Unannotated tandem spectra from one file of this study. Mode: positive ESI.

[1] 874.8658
623.510	5
599.500	15
597.486	15
579.525	2
577.520	77
575.505	100
263.236	16
247.240	10
245.224	3
239.236	6

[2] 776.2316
429.089	6
356.075	7
355.069	100
341.017	53
281.051	33
266.997	14
223.064	9

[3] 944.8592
880.759	3
879.751	100

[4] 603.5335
603.533	71
601.520	100
599.502	4
265.250	16
263.236	5

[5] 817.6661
570.550	100
569.540	6
523.474	30
225.221	4

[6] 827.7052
592.529	8
572.550	5
570.550	100
569.540	5
524.476	19
523.474	23
272.295	3
225.221	4

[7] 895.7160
623.505	36
603.536	84
601.522	100
599.503	21
339.288	6
266.253	3
265.252	12
263.236	11
247.242	5

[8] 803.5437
413.265	100

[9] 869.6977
597.484	37
579.528	2
577.520	83
575.506	100
313.273	3
239.235	13

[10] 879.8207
600.512	2
597.484	37
579.528	2
577.520	83
575.506	100
313.273	3
263.236	20
247.242	10

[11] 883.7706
600.518	18
578.521	100
313.274	2

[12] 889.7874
879.744	46
623.505	18
603.536	84
601.522	100
599.503	21
339.288	6
266.253	3
265.252	12
263.236	11
247.242	5

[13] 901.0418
626.517	3
623.505	33
603.536	84
601.522	100
599.503	21
339.288	6
265.252	12
247.242	5

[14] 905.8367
626.517	3
623.505	33
603.536	84
601.522	100
599.503	14
339.288	6
266.253	3
265.252	12

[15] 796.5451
413.269	100

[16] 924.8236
880.744	23
853.718	3
673.534	100
651.554	97
645.511	41
629.542	10
623.530	18
599.510	4
367.289	15
349.272	31
340.295	3
239.236	62

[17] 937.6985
929.780	100

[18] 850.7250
597.490	41
592.548	2
577.528	10
575.524	13
573.490	25
552.509	18
550.496	8
549.488	100
313.275	6
263.239	10
247.243	4
239.244	2

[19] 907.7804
905.759	86
626.524	2
623.500	34
621.485	3
603.536	100
601.521	85
599.505	29
339.287	3
265.252	10
247.241	3

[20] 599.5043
599.502	100

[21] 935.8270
929.780	100

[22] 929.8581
929.859	1
929.779	100

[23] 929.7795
929.779	100
673.535	1
651.559	1
645.506	1

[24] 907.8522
651.560	38
623.532	6
311.294	100
261.221	15
239.236	51

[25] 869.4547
869.455	53
855.479	2
303.966	6
302.964	100

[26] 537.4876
537.498	33
537.486	100

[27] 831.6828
817.731	100
563.508	83

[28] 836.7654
831.758	74
563.500	100

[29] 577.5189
577.520	100
575.501	10
569.561	1
265.250	5
239.241	1

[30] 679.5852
414.275	100

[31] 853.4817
853.477	29
302.963	15
298.989	4
287.990	7
286.990	100

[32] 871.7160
599.511	2
599.498	9
580.530	4
577.521	100
575.505	16

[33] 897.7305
625.516	22
623.500	2
606.554	5
603.536	100
601.519	24
265.252	12
263.234	4
247.241	3

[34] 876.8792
599.500	12
577.521	100
575.504	11
247.242	6

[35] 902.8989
625.517	24
604.539	37
603.536	100
601.520	13
339.290	4
263.234	2

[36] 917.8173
909.779	90
631.565	9
628.533	6
626.518	100
623.498	39
603.553	3

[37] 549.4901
549.489	100
239.236	3
237.220	7
219.208	1

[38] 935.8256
933.783	86
679.585	4
651.558	26
632.562	100
599.500	24
377.304	13
339.294	13
267.266	16
239.233	5

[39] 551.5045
551.504	100
541.531	2
239.235	5

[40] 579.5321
575.496	100
566.522	15
302.141	14
239.242	21

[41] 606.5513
606.557	5
606.546	10
602.526	35
601.517	100

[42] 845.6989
550.503	9
549.486	100
313.279	3

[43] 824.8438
573.482	10
565.518	3
551.506	100
523.470	7
239.236	4

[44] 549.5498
239.236	38
237.220	100
219.208	9

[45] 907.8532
627.534	7
625.516	89
623.500	10
605.549	88
601.519	100
339.288	8
265.252	49
247.241	13

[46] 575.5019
575.505	100
575.495	34
565.521	80
302.146	29
239.244	21

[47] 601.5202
601.525	35
601.514	100
263.236	3

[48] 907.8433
627.529	3
627.521	3
625.514	12
623.499	4
605.549	40
603.536	100
601.520	36
265.250	9
263.236	4
247.241	3

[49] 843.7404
843.743	61
587.496	3
580.539	10
567.517	3
565.519	100
537.487	63

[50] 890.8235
591.534	100

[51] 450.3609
414.269	100

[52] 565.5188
565.517	100
301.138	64

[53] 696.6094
551.498	54
523.473	21
413.265	100

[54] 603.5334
603.539	100
603.527	91
495.262	2
265.252	9

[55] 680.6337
680.631	100
551.326	17
495.263	7
312.288	33

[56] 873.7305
599.500	4
577.519	100
265.252	11
239.236	2

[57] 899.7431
627.528	5
625.516	3
607.566	3
605.551	100
603.536	44
265.251	3

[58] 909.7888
909.789	36
631.560	12
627.528	5
625.516	3
607.566	3
605.551	100
603.536	46
601.516	3
265.251	3

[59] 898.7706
627.528	4
607.566	3
605.551	100
603.536	44
265.251	3

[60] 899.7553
627.528	5
625.516	3
607.566	2
605.551	100
603.536	44
265.251	3

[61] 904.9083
627.528	5
625.516	3
607.566	2
605.551	100
603.536	46
265.251	3

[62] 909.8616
627.528	4
625.516	3
605.551	100
603.536	46
265.251	2

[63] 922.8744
910.857	4
633.578	31
631.573	62
631.560	100
629.542	5
603.536	29
602.522	6
601.516	45

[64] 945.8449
936.816	20
936.801	100

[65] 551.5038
551.503	100
540.543	11

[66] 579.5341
579.533	100
577.511	7
568.575	3

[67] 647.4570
647.459	100

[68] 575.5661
265.257	100
265.247	74
237.228	14
237.219	79

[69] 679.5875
369.349	100
312.289	30

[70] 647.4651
647.473	15
647.458	100

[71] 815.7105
553.511	9
552.502	100
537.501	8
537.485	32
414.279	2
413.283	3
239.235	2

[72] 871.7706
871.763	54
593.541	100
565.515	33
537.486	5

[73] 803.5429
413.267	100

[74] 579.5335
579.534	86
565.526	6
301.137	100
